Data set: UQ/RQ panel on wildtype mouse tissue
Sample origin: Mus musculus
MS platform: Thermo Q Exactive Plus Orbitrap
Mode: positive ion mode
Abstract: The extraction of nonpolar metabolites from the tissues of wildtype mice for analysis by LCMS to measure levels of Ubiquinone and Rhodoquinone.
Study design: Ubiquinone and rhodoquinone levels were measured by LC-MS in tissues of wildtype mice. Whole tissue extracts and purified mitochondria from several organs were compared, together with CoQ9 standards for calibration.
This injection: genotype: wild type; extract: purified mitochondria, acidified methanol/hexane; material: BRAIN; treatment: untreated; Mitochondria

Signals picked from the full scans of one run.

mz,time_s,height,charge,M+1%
984.752,259,4.0e4,1,67
629.494,259,3.9e4,-,-
974.744,259,3.9e4,-,-
980.740,259,3.8e4,-,-
944.692,259,3.8e4,-,-
976.749,259,3.7e4,-,-
871.718,259,3.7e4,-,-
905.676,259,3.6e4,-,-
937.704,259,3.6e4,-,-
941.715,259,3.6e4,-,-
952.736,259,3.6e4,-,-
961.690,259,3.3e4,-,-
983.729,259,3.2e4,-,-
638.565,259,1.2e5,1,44
633.491,259,9.7e4,-,-
934.609,259,7.4e4,1,68
739.521,259,5.4e4,-,-
767.648,259,5.3e4,-,-
903.653,259,5.3e4,-,-
888.637,259,4.9e4,1,64
663.013,259,4.1e4,-,-
972.745,259,4.0e4,-,-
615.486,259,3.5e4,-,-
966.747,259,3.3e4,-,-
694.602,260,8.3e4,-,-
887.656,260,4.1e4,-,-
989.703,260,4.0e4,-,-
608.560,260,4.0e4,-,-
915.650,260,3.6e4,-,-
967.682,260,3.2e4,-,-
710.611,261,7.1e4,-,-
692.033,261,5.3e4,-,-
649.531,261,4.8e4,-,-
896.155,261,3.3e4,-,-
623.552,261,3.3e4,-,-
941.735,261,3.3e4,1,84
960.708,261,3.2e4,-,-
758.626,261,1.1e5,-,-
853.739,261,8.8e4,-,-
642.213,261,7.4e4,-,-
611.365,261,6.6e4,-,-
854.711,261,6.2e4,-,-
759.620,261,5.8e4,-,-
842.638,261,5.1e4,-,-
938.711,261,4.4e4,-,-
887.680,261,3.8e4,-,-
874.140,261,3.3e4,2,125
637.559,261,3.3e4,-,-
830.117,261,3.2e4,1,63
702.538,262,8.0e4,-,-
766.529,262,7.7e4,-,-
721.054,262,6.8e4,-,-
779.092,262,5.9e4,-,-
626.499,262,5.8e4,-,-
622.538,262,5.3e4,-,-
743.589,262,5.0e4,-,-
837.122,262,4.9e4,-,-
899.725,262,3.7e4,-,-
743.071,262,3.3e4,-,-
836.131,263,1.2e5,-,-
905.650,263,6.9e4,-,-
621.540,263,4.8e4,-,-
880.611,263,4.4e4,1,77
856.663,263,4.0e4,-,-
953.714,263,3.3e4,-,-
632.620,263,9.0e4,-,-
751.597,263,3.7e4,-,-
684.539,264,1.2e5,1,41
711.438,264,1.2e5,-,-
603.527,264,8.2e4,-,-
865.154,264,8.2e4,1,49
894.692,264,6.1e4,-,-
636.565,264,5.8e4,-,-
682.606,264,3.8e4,1,50
984.775,264,3.3e4,-,-
616.608,264,9.0e4,-,-
665.459,264,8.2e4,-,-
872.731,264,6.3e4,-,-
681.482,264,6.1e4,-,-
732.548,264,6.1e4,-,-
917.707,264,6.0e4,-,-
894.169,264,5.3e4,-,-
752.645,264,5.3e4,-,-
901.733,264,4.5e4,-,-
923.720,264,4.5e4,-,-
815.666,264,4.4e4,-,-
910.699,264,4.2e4,-,-
918.730,264,4.0e4,-,-
920.730,264,4.0e4,-,-
928.591,264,3.2e4,-,-
951.667,264,3.2e4,-,-
615.637,265,9.9e4,-,-
817.459,265,9.4e4,-,-
709.489,265,5.7e4,-,-
616.463,265,4.1e4,-,-
676.519,265,3.2e4,-,-
627.418,266,7.6e4,-,-
621.453,266,5.7e4,-,-
710.454,267,1.1e5,-,-
623.383,267,1.0e5,1,56
876.657,267,4.7e4,-,-
722.495,268,1.4e5,-,-
708.493,268,1.3e5,-,-
964.730,268,5.0e4,1,58
608.572,269,1.1e5,-,-
716.546,269,9.3e4,-,-
625.575,269,9.9e4,-,-
634.451,269,7.8e4,-,-
668.605,269,6.7e4,-,-
738.620,270,1.0e5,-,-
601.620,270,7.9e4,-,-
660.634,270,1.4e5,-,-
899.744,270,1.4e5,-,-
885.760,270,1.4e5,-,-
950.763,270,1.2e5,-,-
878.637,270,1.0e5,-,-
625.391,270,9.5e4,-,-
639.390,271,8.9e4,-,-
669.423,271,7.7e4,-,-
655.567,272,1.2e5,-,-
642.520,272,1.1e5,-,-
717.424,272,9.3e4,-,-
704.556,272,1.3e5,-,-
976.771,272,1.2e5,-,-
888.642,272,1.0e5,-,-
730.423,272,1.0e5,-,-
733.554,272,7.7e4,-,-
615.588,273,1.4e5,-,-
873.726,273,1.2e5,-,-
844.653,273,1.1e5,-,-
601.523,273,1.1e5,-,-
959.776,273,1.2e5,-,-
656.554,273,7.8e4,-,-
644.493,274,1.3e5,-,-
716.563,274,1.1e5,-,-
764.656,274,1.0e5,-,-
612.512,274,9.5e4,-,-
613.515,274,6.5e4,-,-
752.660,274,6.1e4,-,-
678.602,274,4.6e4,-,-
641.473,274,1.1e5,-,-
680.611,274,9.0e4,-,-
709.505,274,9.0e4,-,-
657.557,274,5.7e4,-,-
694.622,274,5.6e4,-,-
679.608,274,4.8e4,-,-
696.472,275,1.3e5,1,57
724.507,275,1.2e5,-,-
623.384,275,8.0e4,-,-
621.413,275,6.3e4,-,-
701.429,275,3.9e4,-,-
722.640,276,4.7e4,-,-
643.370,276,4.5e4,-,-
616.562,276,4.1e4,-,-
659.432,276,4.0e4,-,-
692.513,277,1.1e5,-,-
786.586,277,9.3e4,-,-
831.706,277,6.5e4,-,-
720.527,277,6.4e4,-,-
626.589,277,5.4e4,-,-
869.667,277,4.1e4,-,-
731.421,277,4.0e4,-,-
687.389,277,3.6e4,-,-
960.773,277,1.1e5,-,-
731.564,277,1.1e5,-,-
644.600,277,7.6e4,1,52
956.861,277,7.3e4,1,73
664.604,277,4.3e4,-,-
879.584,277,3.2e4,-,-
662.595,278,1.1e5,-,-
733.547,278,6.8e4,-,-
600.471,278,5.2e4,-,-
702.536,278,4.9e4,1,41
724.642,278,3.5e4,-,-
858.668,279,6.8e4,1,68
787.613,279,5.9e4,-,-
638.587,279,4.7e4,-,-
783.672,279,4.2e4,-,-
965.769,279,3.3e4,-,-
666.645,279,1.1e5,-,-
986.838,279,7.6e4,-,-
722.654,279,6.4e4,-,-
605.526,279,6.3e4,-,-
944.746,279,4.0e4,-,-
750.666,279,3.6e4,-,-
689.627,279,3.4e4,-,-
880.744,279,3.3e4,-,-
758.589,279,3.2e4,-,-
916.749,280,1.2e5,1,64
831.702,280,9.2e4,-,-
720.650,280,9.0e4,-,-
719.538,280,8.5e4,-,-
714.596,280,8.5e4,-,-
624.601,280,7.5e4,-,-
926.781,280,6.5e4,-,-
856.721,280,5.3e4,-,-
721.639,280,4.6e4,-,-
622.576,280,4.0e4,-,-
642.509,280,4.0e4,-,-
607.568,280,3.8e4,-,-
